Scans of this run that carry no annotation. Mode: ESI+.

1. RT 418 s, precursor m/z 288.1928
strong (>30%): 130.065 175.059 186.057 286.185
medium (5-30%): 81.064 183.080 187.069 189.070 200.088 270.185

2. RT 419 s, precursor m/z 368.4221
strong (>30%): 368.428
medium (5-30%): 184.887 268.271 323.218 324.319 351.043

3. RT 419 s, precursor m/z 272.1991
strong (>30%): 159.067 184.072 272.202
medium (5-30%): 129.057 158.056 162.056 168.083 172.076 185.083 270.184

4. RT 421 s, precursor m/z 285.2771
strong (>30%): 146.058 175.064 184.073 186.055 188.067
medium (5-30%): 132.043 176.072 201.070 202.085 226.128

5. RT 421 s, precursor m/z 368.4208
strong (>30%): 368.425
medium (5-30%): 153.016 189.158 241.179
weak (<5%): 175.071 203.090 229.147 366.325

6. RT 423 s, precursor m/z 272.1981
strong (>30%): 159.066 184.076 270.186 272.201
medium (5-30%): 160.067 168.074 172.072 173.081 185.085 186.082

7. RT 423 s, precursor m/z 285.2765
strong (>30%): 159.068 175.063 186.055 188.071
medium (5-30%): 146.062 183.062 184.075 189.081 199.104 201.079

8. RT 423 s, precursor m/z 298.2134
strong (>30%): 298.215
medium (5-30%): 130.073 158.056 159.080 172.076 173.086 175.062 184.073 232.119 242.160

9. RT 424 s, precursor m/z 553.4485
strong (>30%): 550.632 551.374 551.631
medium (5-30%): 211.079 274.191 286.181 363.264 381.268 382.266 443.261

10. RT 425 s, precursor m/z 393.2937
strong (>30%): 149.022 393.298
medium (5-30%): 298.058 316.231
weak (<5%): 118.091 162.893 219.109 273.264 330.269 347.291

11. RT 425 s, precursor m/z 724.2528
strong (>30%): 683.235 684.238 685.234
medium (5-30%): 333.036 359.049 399.078 415.108 667.210 686.238 721.354

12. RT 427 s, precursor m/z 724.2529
strong (>30%): 683.234 684.237 685.235
medium (5-30%): 333.035 627.171 667.206 668.211 669.197 686.245 721.370

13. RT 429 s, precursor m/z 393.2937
strong (>30%): 149.024
medium (5-30%): 126.040 150.019 157.087 167.031 181.101 186.972 239.094 391.269 393.299

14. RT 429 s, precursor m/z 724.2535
strong (>30%): 683.233 684.237 685.229
medium (5-30%): 279.115 333.026 415.106 493.154 667.197 668.213 686.237

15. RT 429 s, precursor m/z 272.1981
strong (>30%): 159.065 270.186 272.202
medium (5-30%): 172.074 175.058 184.077 185.079 186.088
weak (<5%): 147.067 160.070

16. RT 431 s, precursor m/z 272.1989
strong (>30%): 159.068 172.073 270.188 272.202
medium (5-30%): 168.082 173.086 175.063 184.076 185.078 186.092

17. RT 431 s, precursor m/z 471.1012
strong (>30%): 172.112
medium (5-30%): 116.051 163.144 286.043 314.205 319.139 361.194 412.375 427.277 471.105

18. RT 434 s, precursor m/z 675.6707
strong (>30%): 338.343
medium (5-30%): 125.134 139.108 156.146 260.169 268.261 272.205 286.177 304.308 321.317

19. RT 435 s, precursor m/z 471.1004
strong (>30%): 172.113 469.378
medium (5-30%): 116.060 173.119 286.038 286.257 411.326 427.300 468.461 471.103

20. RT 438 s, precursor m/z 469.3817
strong (>30%): 469.381
medium (5-30%): 116.054 172.113 173.110
weak (<5%): 189.043 193.202 208.069 258.033 311.301 467.337

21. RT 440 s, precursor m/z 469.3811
strong (>30%): 469.387
medium (5-30%): 116.049 172.116
weak (<5%): 173.116 218.072 237.019 247.174 286.037 293.256 427.289

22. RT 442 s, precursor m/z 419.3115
strong (>30%): 149.022
medium (5-30%): 134.086 150.026 193.105 260.167 291.120
weak (<5%): 122.029 135.092 203.180 417.291

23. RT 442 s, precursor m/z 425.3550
strong (>30%): 423.324
medium (5-30%): 367.263 407.297 408.293
weak (<5%): 93.070 163.144 220.185 391.262 393.275 417.972

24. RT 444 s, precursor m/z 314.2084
strong (>30%): 175.066 314.210
medium (5-30%): 130.065 146.056 147.067 159.067 174.044 176.077 186.056 312.196

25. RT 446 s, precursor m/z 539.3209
strong (>30%): 497.284 498.290
medium (5-30%): 133.100 159.068 191.110 286.184 441.220 442.229 499.283 537.403

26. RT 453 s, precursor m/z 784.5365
strong (>30%): 122.097
medium (5-30%): 123.094 124.087 551.327 552.333 608.409
weak (<5%): 117.137 118.077 495.262 496.278

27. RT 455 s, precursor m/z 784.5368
strong (>30%): 122.097
medium (5-30%): 123.095 124.088 495.261 607.389 663.462
weak (<5%): 240.812 383.129 551.313 608.430

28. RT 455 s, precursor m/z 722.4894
strong (>30%): 439.207 495.262 607.393 685.436
medium (5-30%): 383.136 496.277 551.332 552.333 608.398 686.438

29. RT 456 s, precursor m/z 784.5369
strong (>30%): 122.097
medium (5-30%): 123.095 124.088 495.256 551.318
weak (<5%): 197.183 439.189 440.234 494.360 663.466

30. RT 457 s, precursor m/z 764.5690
strong (>30%): 102.128
medium (5-30%): 103.131 152.157 439.215 527.361 607.401 611.382 663.485 725.388

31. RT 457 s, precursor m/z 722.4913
strong (>30%): 495.263 685.434
medium (5-30%): 439.199 496.263 551.326 552.331 607.388 608.395 663.447 686.446

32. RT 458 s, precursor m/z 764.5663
strong (>30%): 102.128
medium (5-30%): 83.085 100.091 101.069 283.279 418.286 495.286 496.277 552.332 607.366

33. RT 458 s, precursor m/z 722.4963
strong (>30%): 685.439
medium (5-30%): 383.139 439.201 495.267 496.269 551.323 552.327 607.391 608.398 686.435

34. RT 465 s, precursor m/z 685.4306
strong (>30%): 685.433
weak (<5%): 217.102 274.168 288.179 313.175 426.365 440.189 554.306 608.389 664.463

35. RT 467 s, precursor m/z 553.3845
strong (>30%): 313.179 550.619
medium (5-30%): 263.202 268.164 298.346 312.169 314.182 315.175 551.624 553.385

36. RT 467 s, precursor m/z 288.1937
strong (>30%): 175.061 286.177 288.192
medium (5-30%): 147.065 159.068 172.073 186.054 188.064 201.069 268.166

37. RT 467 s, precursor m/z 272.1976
strong (>30%): 270.183 272.197
medium (5-30%): 159.064 172.074 175.060 184.070 185.077 186.090
weak (<5%): 147.055 160.069

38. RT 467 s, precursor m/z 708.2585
strong (>30%): 667.233 668.238 669.229
medium (5-30%): 299.020 317.037 333.056 383.080 399.076 651.200 670.223

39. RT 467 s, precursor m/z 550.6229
strong (>30%): 313.177 550.626
medium (5-30%): 162.086 256.233 268.170 298.344 314.180 429.277 494.328 511.384

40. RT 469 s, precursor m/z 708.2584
strong (>30%): 667.238 668.239 669.232
medium (5-30%): 299.030 333.048 383.081 433.123 651.205 653.205 670.231

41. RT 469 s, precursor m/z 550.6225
strong (>30%): 286.178 313.177
medium (5-30%): 185.077 186.058 198.097 213.083 298.350 380.177 440.219 548.407

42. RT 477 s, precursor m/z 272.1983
strong (>30%): 159.068 270.183 272.198
medium (5-30%): 160.072 172.075 173.083 184.071 185.081 186.076 198.094

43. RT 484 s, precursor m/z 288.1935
strong (>30%): 286.181 288.195
medium (5-30%): 146.056 147.067 159.065 175.061 186.053 188.074 189.076
weak (<5%): 170.047

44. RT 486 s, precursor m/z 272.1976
strong (>30%): 159.068 172.073 184.074 185.083 270.188
medium (5-30%): 158.971 173.080 175.057 186.090 199.097

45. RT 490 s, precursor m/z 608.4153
strong (>30%): 608.421
weak (<5%): 168.910 233.072 299.071 515.111 560.345 561.749 563.367 574.634 605.423

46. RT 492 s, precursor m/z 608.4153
strong (>30%): 608.421
weak (<5%): 268.302 272.189 273.210 314.239 419.251 541.376 563.427 564.804 605.361

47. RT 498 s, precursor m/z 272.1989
strong (>30%): 272.199
medium (5-30%): 159.070 172.077 184.072 186.077 270.186
weak (<5%): 159.139 160.073 174.051 188.063

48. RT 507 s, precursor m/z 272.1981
strong (>30%): 270.185 272.201
medium (5-30%): 159.066 160.066 172.079 184.073 185.081 188.064 198.089
weak (<5%): 158.064

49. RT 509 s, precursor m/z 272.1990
strong (>30%): 159.068 184.075 270.187 272.202
medium (5-30%): 160.071 172.074 175.063 185.081 188.069 198.102

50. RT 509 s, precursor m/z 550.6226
strong (>30%): 88.114 115.960 121.102 122.100 203.190 229.157 286.226 299.353 468.959 492.252

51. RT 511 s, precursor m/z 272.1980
strong (>30%): 159.068 172.074 184.077 270.189 272.201
medium (5-30%): 168.074 173.083 175.062 185.081 198.124

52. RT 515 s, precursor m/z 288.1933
strong (>30%): 175.062 286.182 288.195
medium (5-30%): 104.051 147.067 154.059 174.060 176.066 186.052 187.060

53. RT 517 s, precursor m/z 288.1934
strong (>30%): 147.067 175.060 186.051 188.074 202.074 252.961 286.179
medium (5-30%): 176.067 198.080 214.090

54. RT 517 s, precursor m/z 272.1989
strong (>30%): 270.192 272.203
medium (5-30%): 127.088 146.064 154.930 159.068 168.083 172.073 184.073 185.082

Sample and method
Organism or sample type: Pseudomonas aeruginosa
Mass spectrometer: microTOF LC
Sample: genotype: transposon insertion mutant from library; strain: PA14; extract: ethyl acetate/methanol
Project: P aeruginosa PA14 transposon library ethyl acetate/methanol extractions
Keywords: proteomics
